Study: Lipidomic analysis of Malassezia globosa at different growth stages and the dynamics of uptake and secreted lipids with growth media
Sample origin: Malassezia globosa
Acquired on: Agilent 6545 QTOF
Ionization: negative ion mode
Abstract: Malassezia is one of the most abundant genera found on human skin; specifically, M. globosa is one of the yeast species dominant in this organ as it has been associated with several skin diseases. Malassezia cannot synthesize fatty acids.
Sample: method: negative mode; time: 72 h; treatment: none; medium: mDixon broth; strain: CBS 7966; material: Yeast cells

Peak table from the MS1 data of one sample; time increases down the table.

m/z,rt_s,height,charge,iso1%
1358.309,1001,9.2e2,1,126
1228.299,1001,8.8e2,-,-
1314.303,1001,1.8e3,-,-
1345.313,1001,1.4e3,1,87
518.322,1001,8.8e2,-,-
149.007,1002,1.5e3,-,-
217.035,1002,9.8e2,-,-
314.080,1002,1.4e3,-,-
315.076,1002,1.2e3,-,-
1331.300,1002,9.4e2,-,-
233.030,1002,1.3e3,-,-
176.005,1003,1.0e3,-,-
501.327,1003,9.2e2,-,-
458.317,1004,1.1e3,-,-
250.021,1005,9.7e2,-,-
104.001,1005,1.7e3,-,-
462.315,1006,1.2e3,-,-
221.025,1006,9.2e2,-,-
128.999,1006,1.4e3,-,-
102.006,1006,1.1e3,-,-
231.013,1006,9.4e2,-,-
119.026,1006,8.8e2,-,-
234.026,1007,1.3e3,-,-
339.328,1008,9.1e2,-,-
515.350,1008,1.0e3,-,-
160.011,1009,9.1e2,-,-
533.318,1009,1.2e3,-,-
247.022,1009,9.5e2,-,-
200.060,1010,1.0e3,-,-
201.055,1010,1.1e3,-,-
221.024,1010,1.1e3,-,-
458.319,1010,1.0e3,-,-
502.323,1010,9.2e2,-,-
1270.298,1011,9.1e2,1,121
557.334,1011,9.1e2,-,-
1201.289,1012,1.4e3,1,100
1260.289,1012,1.2e3,-,-
1256.296,1012,1.8e3,1,108
232.013,1012,1.5e3,-,-
1200.290,1012,9.7e2,-,-
1213.288,1012,8.7e2,1,94
1157.297,1012,1.7e3,1,109
1254.299,1012,1.5e3,-,-
1272.294,1012,1.0e3,1,110
452.297,1013,9.4e2,-,-
220.030,1013,8.8e2,-,-
172.831,1013,1.4e3,-,-
112.007,1013,1.2e3,-,-
1255.297,1013,1.6e3,-,-
505.319,1013,8.8e2,-,-
160.009,1014,1.1e3,-,-
274.022,1014,8.7e2,-,-
1197.237,1015,1.1e3,1,101
475.309,1015,8.7e2,-,-
326.189,1016,9.6e2,-,-
504.322,1016,8.7e2,-,-
112.007,1016,1.5e3,-,-
461.330,1016,1.3e3,-,-
147.064,1016,1.1e3,-,-
161.005,1017,1.3e3,-,-
281.251,1017,9.6e2,-,-
503.322,1018,1.3e3,-,-
156.015,1018,1.5e3,-,-
170.833,1019,1.5e3,-,-
490.322,1019,1.3e3,-,-
429.286,1020,1.1e3,-,-
147.065,1020,9.0e2,-,-
186.956,1020,9.8e2,-,-
529.322,1020,1.3e3,-,-
1181.296,1021,9.2e2,1,77
220.027,1021,1.4e3,-,-
501.306,1021,1.1e3,-,-
219.011,1022,9.2e2,-,-
216.017,1022,1.2e3,-,-
246.026,1023,1.4e3,-,-
145.898,1023,9.0e2,-,-
255.234,1023,1.3e3,-,-
102.005,1023,1.1e3,-,-
1085.130,1024,1.9e3,-,-
107.025,1024,9.0e2,-,-
1087.129,1024,1.9e3,1,69
1157.170,1024,1.2e3,1,97
462.314,1024,1.3e3,1,40
997.080,1024,1.3e3,-,-
996.082,1024,1.1e3,-,-
995.081,1024,1.0e3,-,-
557.334,1025,9.0e2,-,-
1086.131,1025,1.7e3,-,-
247.023,1025,1.0e3,-,-
1089.126,1025,1.0e3,1,56
206.014,1026,1.3e3,-,-
235.023,1027,1.3e3,-,-
246.065,1027,1.2e3,-,-
527.449,1027,1.1e3,-,-
217.035,1027,8.8e2,-,-
1219.134,1028,9.0e2,-,-
533.317,1028,9.4e2,-,-
565.380,1028,9.1e2,-,-
177.002,1029,1.7e3,-,-
460.334,1029,8.8e2,-,-
218.929,1029,1.9e3,-,-
714.626,1029,1.6e3,1,45
246.026,1029,1.3e3,-,-
248.025,1030,1.6e3,-,-
490.315,1030,1.1e3,-,-
201.056,1030,9.6e2,-,-
805.984,1030,9.5e2,-,-
461.331,1031,1.1e3,-,-
263.036,1031,8.9e2,-,-
159.023,1031,9.7e2,-,-
381.233,1032,1.1e3,-,-
475.308,1032,1.0e3,-,-
218.031,1032,1.5e3,-,-
532.320,1033,1.7e3,-,-
190.019,1033,1.6e3,-,-
247.061,1034,1.9e3,-,-
1175.180,1034,1.3e3,-,-
160.012,1034,9.2e2,-,-
1177.176,1034,1.0e3,-,-
116.928,1035,1.6e3,-,-
1176.180,1035,1.2e3,1,104
247.025,1036,1.1e3,-,-
161.004,1036,1.3e3,-,-
218.053,1036,1.1e3,-,-
104.021,1037,9.3e2,-,-
192.015,1038,8.9e2,-,-
125.899,1038,8.9e2,-,-
104.001,1038,1.6e3,-,-
239.060,1038,1.4e3,-,-
502.325,1038,1.1e3,-,-
461.330,1039,1.4e3,-,-
416.323,1039,9.3e2,-,-
472.314,1039,1.4e3,-,-
501.307,1039,9.3e2,-,-
1026.162,1040,1.3e3,1,99
207.010,1040,1.5e3,-,-
221.024,1040,8.8e2,-,-
505.319,1041,8.7e2,-,-
191.016,1041,1.7e3,-,-
105.017,1041,1.5e3,-,-
223.028,1041,1.1e3,-,-
231.012,1041,9.6e2,-,-
161.004,1042,1.3e3,-,-
129.002,1042,1.2e3,-,-
175.873,1042,1.1e3,-,-
297.152,1043,1.1e3,-,-
1219.134,1043,9.4e2,-,-
221.009,1043,8.9e2,-,-
528.323,1043,1.1e3,-,-
107.025,1044,9.1e2,-,-
159.023,1044,1.0e3,-,-
255.233,1044,1.2e3,-,-
148.008,1045,1.2e3,-,-
474.312,1045,1.1e3,-,-
557.335,1045,9.1e2,-,-
168.836,1046,8.9e2,-,-
145.049,1046,9.8e2,-,-
247.024,1046,9.7e2,-,-
220.027,1046,9.1e2,-,-
500.310,1046,8.9e2,-,-
163.003,1047,1.4e3,-,-
1025.164,1047,1.1e3,-,-
501.324,1047,1.0e3,-,-
1137.271,1047,1.7e3,1,78
1028.160,1047,9.0e2,1,70
247.062,1048,1.1e3,-,-
452.296,1048,1.0e3,-,-
177.001,1048,1.3e3,-,-
160.009,1048,9.4e2,-,-
161.005,1048,1.3e3,-,-
262.037,1048,8.9e2,-,-
233.030,1049,1.2e3,-,-
326.187,1049,9.9e2,-,-
560.330,1049,1.2e3,-,-
418.325,1049,1.1e3,-,-
173.010,1049,1.3e3,-,-
257.937,1049,1.0e3,-,-
513.329,1050,1.9e3,-,-
1159.170,1050,1.7e3,-,-
142.925,1050,1.2e3,-,-
501.307,1050,1.1e3,-,-
177.017,1050,1.3e3,-,-
1086.130,1050,1.7e3,1,97
123.902,1050,1.3e3,-,-
247.026,1050,1.2e3,-,-
1157.169,1051,1.5e3,1,104
995.079,1051,1.1e3,1,88
1085.131,1051,1.5e3,-,-
246.066,1051,1.1e3,-,-
1160.168,1051,1.0e3,1,102
557.370,1051,9.4e2,-,-
193.012,1051,9.1e2,-,-
413.309,1052,8.9e2,-,-
462.317,1053,1.0e3,-,-
155.018,1053,9.8e2,-,-
182.987,1053,1.4e3,-,-
116.025,1054,1.2e3,-,-
173.010,1054,1.1e3,-,-
335.013,1055,1.1e3,-,-
249.022,1055,1.5e3,-,-
